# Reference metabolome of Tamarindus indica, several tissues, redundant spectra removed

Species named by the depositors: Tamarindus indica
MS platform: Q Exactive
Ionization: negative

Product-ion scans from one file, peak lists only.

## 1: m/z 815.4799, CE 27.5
abundant [40-100%]: 209.1182 277.2173. less abundant [10-40%]: 253.0926 259.1550. low abundance [0-10%]: 59.0138 61.9883 70.9634 71.0137 80.9651 83.0503 89.0246 101.0244 163.1130 210.1211 227.1288 235.0823 278.2207 445.2070.

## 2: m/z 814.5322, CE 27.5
abundant [40-100%]: 61.9883.

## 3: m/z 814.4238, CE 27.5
abundant [40-100%]: 61.9883. low abundance [0-10%]: 197.1184.

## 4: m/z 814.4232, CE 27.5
abundant [40-100%]: 61.9883. low abundance [0-10%]: 197.1184.

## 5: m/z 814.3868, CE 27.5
abundant [40-100%]: 61.9883. low abundance [0-10%]: 209.1182.

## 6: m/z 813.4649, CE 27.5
abundant [40-100%]: 61.9883 241.1445. less abundant [10-40%]: 293.2123. low abundance [0-10%]: 59.0139 195.1384 235.0818 242.1481 253.0930 275.2023 294.2156.

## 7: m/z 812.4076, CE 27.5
abundant [40-100%]: 61.9883.

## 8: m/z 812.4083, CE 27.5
abundant [40-100%]: 61.9883.

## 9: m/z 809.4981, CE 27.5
abundant [40-100%]: 68.3524 70.4502 70.4533 77.2358 206.5783 254.4622 277.2169 299.4657 369.6969 670.5171.

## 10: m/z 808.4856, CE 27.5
abundant [40-100%]: 61.9883.

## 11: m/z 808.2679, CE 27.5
abundant [40-100%]: 61.9883.

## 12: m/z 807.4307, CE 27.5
abundant [40-100%]: 61.9883 209.1184 293.2127 807.4307. less abundant [10-40%]: 223.1345 227.1286 235.0816 253.0919 259.1589 433.5134 445.2059 505.0604 622.1399 740.9052. low abundance [0-10%]: 59.0137 65.0123 83.9333 154.9033 211.1346 283.7720.

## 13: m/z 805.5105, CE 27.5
abundant [40-100%]: 293.2120. less abundant [10-40%]: 253.0927. low abundance [0-10%]: 59.0138 61.9883 71.0138 101.0244 195.1390 223.1337 275.2014 294.2153.

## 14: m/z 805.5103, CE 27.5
abundant [40-100%]: 291.1966. less abundant [10-40%]: 61.9883. low abundance [0-10%]: 111.0815 195.1392 247.2070 277.2168 292.1998.

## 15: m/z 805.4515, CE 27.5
abundant [40-100%]: 61.9883 68.9959 112.9857. less abundant [10-40%]: 78.9189 78.9590 273.1702 277.2169 293.2098. low abundance [0-10%]: 59.0133 152.9964 253.0924 278.2202 279.2348 405.0953 453.9855 520.3455 713.4601.

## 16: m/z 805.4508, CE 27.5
abundant [40-100%]: 61.9883. less abundant [10-40%]: 63.9925. low abundance [0-10%]: 78.9589 253.0931 273.1702 277.2175 278.2206 279.2296 293.2128 349.1406 385.8761 470.8222 617.9150.

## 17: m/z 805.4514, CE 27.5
abundant [40-100%]: 277.2171. less abundant [10-40%]: 61.9883 211.1339 278.2198 291.1971. low abundance [0-10%]: 59.0137 71.0137 84.9513 89.0245 121.1028 125.0968 152.9960 171.1025 185.1177 235.0824 251.1643 253.0927 253.2172 273.1695 309.2058 441.1008 517.4412.

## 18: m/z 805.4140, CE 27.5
abundant [40-100%]: 61.9883 80.9651 805.4033. less abundant [10-40%]: 94.9810 211.1346 225.0072 291.1955. low abundance [0-10%]: 71.0138 79.9573 81.8706 110.9603 134.9752 148.9912 164.9855 196.1764 236.8613 277.2155 312.8795 388.3871 715.3806.

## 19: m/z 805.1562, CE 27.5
abundant [40-100%]: 96.9601. less abundant [10-40%]: 191.0561. low abundance [0-10%]: 79.9574 173.0454 242.0583 271.0973 359.0770 533.1298 707.1827.

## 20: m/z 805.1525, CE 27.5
abundant [40-100%]: 96.9601. less abundant [10-40%]: 191.0561. low abundance [0-10%]: 79.9574 173.0454 242.0582 271.0971 359.0767 533.1296 707.1823.

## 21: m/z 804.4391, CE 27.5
abundant [40-100%]: 61.9883.

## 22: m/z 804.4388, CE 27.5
abundant [40-100%]: 61.9883.

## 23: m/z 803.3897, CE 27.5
abundant [40-100%]: 61.9883. less abundant [10-40%]: 79.9574 80.9652 803.3893. low abundance [0-10%]: 71.0139 78.9860 94.9809 125.0247 152.9865 164.9863 225.0074 289.0729.

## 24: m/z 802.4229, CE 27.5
abundant [40-100%]: 61.9883.

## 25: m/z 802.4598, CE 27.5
abundant [40-100%]: 61.9883.

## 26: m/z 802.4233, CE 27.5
abundant [40-100%]: 61.9883.

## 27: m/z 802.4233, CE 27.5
abundant [40-100%]: 61.9883.

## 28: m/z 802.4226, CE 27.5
abundant [40-100%]: 61.9883. low abundance [0-10%]: 80.9651 273.1709.

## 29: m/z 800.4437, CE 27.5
abundant [40-100%]: 61.9883. low abundance [0-10%]: 277.2173 783.4702.

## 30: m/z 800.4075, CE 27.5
abundant [40-100%]: 61.9883. low abundance [0-10%]: 209.1185.

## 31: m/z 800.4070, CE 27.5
abundant [40-100%]: 61.9883 197.1182 737.4124. less abundant [10-40%]: 277.2178 738.4152. low abundance [0-10%]: 59.0137 69.0346 71.0139 71.0502 75.0087 89.0244 101.0244 161.0976 179.1075 198.1213 737.5436.

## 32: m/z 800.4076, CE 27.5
abundant [40-100%]: 61.9883 277.2173 737.4114. less abundant [10-40%]: 197.1183 738.4155. low abundance [0-10%]: 59.0140 69.0345 71.0137 78.9588 80.9652 88.9883 89.0247 101.0243 125.0974 151.1126 161.0969 179.1073 198.1220 209.1190 278.2211 396.0302 407.0028.

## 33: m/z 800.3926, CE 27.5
abundant [40-100%]: 61.9883.

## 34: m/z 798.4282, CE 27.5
abundant [40-100%]: 61.9883.

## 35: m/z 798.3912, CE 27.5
abundant [40-100%]: 61.9883.

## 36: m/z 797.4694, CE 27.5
abundant [40-100%]: 241.1445 277.2171. less abundant [10-40%]: 59.0138 61.9883 278.2207. low abundance [0-10%]: 71.0138 80.9652 89.0245 101.0243 235.0827 242.1480 253.0928.

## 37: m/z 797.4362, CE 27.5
abundant [40-100%]: 80.9652 797.4359. less abundant [10-40%]: 79.9574 94.9809 164.9863 225.0074. low abundance [0-10%]: 63.9624 71.0139 78.9859 85.0296 87.0088 97.0296 101.0244 106.9811 122.9759 125.0246 134.9760 148.9914 152.9865 206.9972 255.2331 541.1959.

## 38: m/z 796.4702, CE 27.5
abundant [40-100%]: 61.9883. low abundance [0-10%]: 80.9652.

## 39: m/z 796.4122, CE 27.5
abundant [40-100%]: 61.9883.

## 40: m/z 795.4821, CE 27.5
abundant [40-100%]: 61.9883 70.0007 122.9757. less abundant [10-40%]: 120.9212 351.1651 369.8586.

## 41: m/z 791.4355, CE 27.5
abundant [40-100%]: 61.9883. less abundant [10-40%]: 259.1550 277.2178 279.2324 791.4249. low abundance [0-10%]: 55.9635 59.0139 59.9579 64.0202 78.9590 97.9727 106.9380 109.0030 131.1408 147.0097 179.9603 200.0746 209.1167 226.2549 253.2175 280.2383.

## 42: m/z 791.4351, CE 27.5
abundant [40-100%]: 61.9883 209.1185 277.2166. less abundant [10-40%]: 97.9553 119.9806 227.1286 228.1875 253.0917 304.7788 386.3561. low abundance [0-10%]: 132.9420.

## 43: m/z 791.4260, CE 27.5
abundant [40-100%]: 80.9652 791.4205. less abundant [10-40%]: 61.9883 71.0138 79.9574 94.9808 164.9861 225.0074. low abundance [0-10%]: 78.9591 78.9861 85.0292 87.0086 106.9804 122.9752 125.0242 134.9760 148.9913 152.9855 152.9957 183.1371 209.1170 255.2316.

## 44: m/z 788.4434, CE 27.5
abundant [40-100%]: 61.9883.

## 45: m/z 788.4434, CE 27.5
abundant [40-100%]: 61.9883. low abundance [0-10%]: 279.2330.

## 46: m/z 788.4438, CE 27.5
abundant [40-100%]: 61.9883.

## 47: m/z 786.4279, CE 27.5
abundant [40-100%]: 61.9883.

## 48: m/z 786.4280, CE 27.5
abundant [40-100%]: 61.9883.

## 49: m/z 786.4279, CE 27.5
abundant [40-100%]: 61.9883.

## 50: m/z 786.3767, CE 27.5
abundant [40-100%]: 61.9883.

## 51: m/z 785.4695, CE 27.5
abundant [40-100%]: 197.1183 277.2172. less abundant [10-40%]: 59.0138 61.9883. low abundance [0-10%]: 71.0139 72.9931 80.9652 101.0246 169.1235 198.1216 235.0824 253.0932 278.2204 433.2066 513.3058.

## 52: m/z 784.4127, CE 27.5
abundant [40-100%]: 61.9883.

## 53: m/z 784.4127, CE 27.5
abundant [40-100%]: 61.9883.

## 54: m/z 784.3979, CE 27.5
abundant [40-100%]: 61.9883.

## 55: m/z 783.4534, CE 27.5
abundant [40-100%]: 61.9883 209.1182 277.2172. less abundant [10-40%]: 227.1290. low abundance [0-10%]: 59.0138 71.0139 80.9652 83.0502 101.0246 163.1124 210.1219 253.0925 278.2208 445.2079.

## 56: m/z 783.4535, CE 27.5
abundant [40-100%]: 227.1289 277.2172. less abundant [10-40%]: 209.1182. low abundance [0-10%]: 59.0138 61.9883 71.0138 95.0504 101.0245 151.1125 153.1286 165.1283 228.1322 253.0930 278.2207 445.2085 463.2188.

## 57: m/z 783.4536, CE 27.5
abundant [40-100%]: 209.1182 277.2170. less abundant [10-40%]: 59.0138 61.9883 227.1288. low abundance [0-10%]: 71.0138 80.9653 83.0503 89.0244 101.0242 163.1128 210.1215 235.0819 253.0927 278.2200.

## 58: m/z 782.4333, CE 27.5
abundant [40-100%]: 61.9883.

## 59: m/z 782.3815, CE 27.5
abundant [40-100%]: 61.9883.

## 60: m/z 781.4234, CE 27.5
abundant [40-100%]: 61.9883. less abundant [10-40%]: 209.1182 211.1340. low abundance [0-10%]: 59.0138 88.9878 227.1293 259.1552 273.1702 447.2245.
